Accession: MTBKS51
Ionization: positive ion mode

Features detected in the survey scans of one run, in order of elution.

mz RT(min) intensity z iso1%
363.069 4.90 7.4e1 - -
373.080 4.90 4.9e1 - -
503.113 4.90 3.3e1 - -
737.095 4.90 1.1e2 1 43
412.010 4.90 8.0e1 - -
679.152 4.90 7.8e1 - -
351.015 4.90 6.8e1 1 19
681.162 4.90 4.3e1 - -
1079.158 4.90 3.7e1 - -
813.164 4.90 3.3e1 - -
720.134 4.90 3.0e1 - -
251.189 4.92 3.9e1 - -
436.183 4.93 8.0e1 - -
469.186 4.93 5.7e1 - -
801.236 4.96 1.0e2 - -
1075.161 4.96 3.9e1 - -
154.992 4.96 3.3e1 - -
379.043 4.97 8.4e1 - -
339.071 4.97 8.0e1 - -
393.999 4.97 6.5e1 - -
799.344 4.97 5.2e1 - -
326.063 4.97 3.6e1 - -
517.133 4.97 3.5e1 - -
394.004 4.98 5.7e1 - -
703.154 4.98 4.0e1 - -
733.093 4.98 3.6e1 - -
649.144 4.99 3.3e1 - -
111.981 5.04 3.5e1 - -
154.989 5.05 5.4e1 - -
182.192 5.07 8.0e1 - -
559.213 5.12 3.6e1 - -
335.063 5.12 4.1e1 - -
647.124 5.18 4.3e1 - -
182.976 5.18 3.7e1 - -
803.228 5.18 4.5e1 - -
518.027 5.20 9.6e1 1 29
400.148 5.20 6.3e1 - -
420.063 5.20 4.4e1 - -
188.112 5.21 8.4e1 - -
124.114 5.21 7.0e1 - -
408.111 5.21 5.8e1 1 30
238.096 5.22 6.9e1 1 17
204.090 5.22 5.1e1 - -
223.104 5.23 3.1e1 - -
453.065 5.23 3.0e1 - -
111.984 5.37 3.7e1 - -
369.122 5.41 1.2e2 - -
502.172 5.41 4.9e1 - -
465.099 5.42 8.9e1 1 29
592.188 5.45 6.0e1 - -
207.067 5.45 5.1e1 - -
102.014 5.48 5.0e1 - -
154.992 5.48 4.9e1 - -
111.982 5.55 3.7e1 - -
143.041 5.56 3.1e1 - -
159.969 5.56 3.0e1 - -
154.992 5.59 4.2e1 - -
154.990 5.65 5.1e1 - -
111.985 5.68 4.5e1 - -
575.182 5.70 6.1e1 - -
592.183 5.73 6.7e1 - -
207.152 5.73 4.0e1 - -
370.128 5.74 5.4e1 - -
351.109 5.74 3.9e1 - -
309.228 5.77 4.7e1 - -
252.109 5.89 1.2e2 1 16
414.165 5.89 1.1e2 1 24
415.166 5.89 3.3e1 - -
400.165 5.90 7.9e1 1 27
478.131 5.90 6.1e1 - -
502.081 5.90 5.6e1 - -
533.043 5.90 5.4e1 - -
536.048 5.90 5.3e1 - -
516.072 5.90 4.8e1 - -
252.113 5.91 1.2e2 1 16
434.077 5.91 8.1e1 - -
531.044 5.91 3.8e1 - -
548.046 5.91 3.3e1 - -
502.089 5.93 4.5e1 - -
380.155 5.93 4.3e1 - -
474.158 5.94 3.0e1 - -
619.280 5.96 6.4e1 1 38
369.118 5.97 6.1e1 - -
516.078 5.97 3.7e1 - -
467.074 5.99 3.5e1 - -
635.274 6.03 7.0e1 1 50
130.968 6.05 1.1e2 - -
111.984 6.05 3.8e1 - -
130.968 6.13 1.2e2 - -
182.979 6.13 4.4e1 - -
169.980 6.20 3.1e1 - -
186.958 6.21 9.0e1 - -
102.015 6.21 4.4e1 - -
102.013 6.24 4.0e1 - -
575.182 6.26 4.5e1 - -
159.963 6.27 3.1e1 - -
575.173 6.28 3.1e1 - -
115.968 6.31 3.1e1 - -
130.008 6.32 6.4e1 1 11
186.959 6.33 1.0e2 - -
169.981 6.33 3.0e1 - -
525.196 6.35 6.1e1 1 31
191.145 6.35 3.5e1 - -
111.983 6.37 5.2e1 - -
154.991 6.38 5.3e1 - -
159.970 6.39 3.3e1 - -
102.017 6.43 4.9e1 - -
169.979 6.44 3.2e1 - -
369.117 6.45 9.7e1 - -
128.953 6.48 9.3e1 - -
143.042 6.54 3.2e1 - -
369.118 6.55 7.2e1 1 17
111.986 6.62 4.9e1 - -
102.015 6.65 5.4e1 - -
663.267 6.68 3.1e1 - -
585.273 6.74 3.5e1 - -
141.963 6.79 7.1e1 - -
182.979 6.84 3.7e1 - -
130.009 6.86 7.9e1 - -
141.960 6.87 6.8e1 - -
154.991 6.87 5.0e1 - -
141.962 6.97 7.8e1 - -
111.983 6.97 4.2e1 - -
158.004 6.98 1.2e2 - -
102.013 6.99 3.7e1 - -
169.977 7.01 3.9e1 - -
102.017 7.03 5.0e1 - -
154.991 7.05 4.7e1 - -
111.986 7.13 4.8e1 - -
143.040 7.15 3.3e1 - -
188.203 7.16 4.4e1 - -
102.015 7.17 4.2e1 - -
154.989 7.24 5.2e1 - -
115.967 7.25 3.2e1 - -
154.993 7.26 4.4e1 - -
169.981 7.31 3.6e1 - -
226.182 7.31 3.7e1 1 25
159.967 7.32 3.0e1 - -
141.961 7.34 7.9e1 - -
154.990 7.36 5.2e1 - -
226.181 7.43 3.1e1 - -
186.959 7.45 1.2e2 - -
169.979 7.45 4.2e1 - -
182.977 7.47 4.3e1 - -
169.978 7.49 3.2e1 - -
154.993 7.50 4.7e1 - -
102.018 7.51 4.6e1 - -
130.009 7.55 8.4e1 - -
159.967 7.59 3.2e1 - -
102.015 7.65 4.8e1 - -
154.989 7.71 5.1e1 - -
171.993 7.75 3.3e1 - -
156.978 7.75 3.3e1 - -
149.956 7.86 3.3e1 - -
169.980 7.95 3.4e1 - -
518.117 7.98 4.6e1 - -
335.059 8.01 3.9e1 - -
335.065 8.02 4.6e1 - -
102.016 8.03 3.7e1 - -
159.968 8.08 3.1e1 - -
518.109 8.10 4.4e1 - -
149.955 8.10 3.2e1 - -
102.015 8.13 4.9e1 - -
111.985 8.13 4.6e1 - -
228.195 8.20 7.8e1 - -
115.966 8.27 3.2e1 - -
171.993 8.33 3.5e1 - -
115.964 8.34 3.1e1 - -
149.956 8.38 3.2e1 - -
159.967 8.40 3.4e1 - -
143.042 8.41 3.0e1 - -
186.958 8.46 1.1e2 - -
149.958 8.48 3.6e1 - -
169.980 8.48 3.3e1 - -
128.953 8.51 9.6e1 - -
169.980 8.63 3.4e1 - -
154.990 8.68 5.2e1 - -
182.982 8.73 3.8e1 - -
159.969 8.73 3.4e1 - -
139.987 8.76 3.1e1 - -
169.979 8.83 3.2e1 - -
182.976 8.84 3.6e1 - -
149.955 8.85 4.4e1 - -
169.982 8.86 3.4e1 - -
267.123 8.90 8.9e1 - -
425.140 8.90 4.9e1 - -
791.393 8.90 3.0e1 - -
409.160 8.91 5.7e1 - -
486.100 8.91 5.3e1 - -
466.226 8.92 5.7e1 - -
790.386 8.93 5.6e1 - -
102.014 8.93 4.0e1 - -
474.252 8.94 9.8e1 1 31
121.066 8.94 8.0e1 - -
281.104 8.94 3.5e1 - -
487.105 8.94 3.3e1 - -
369.169 8.95 3.3e1 1 36
267.126 8.96 8.3e1 - -
171.994 8.96 3.1e1 - -
369.175 9.01 3.8e1 - -
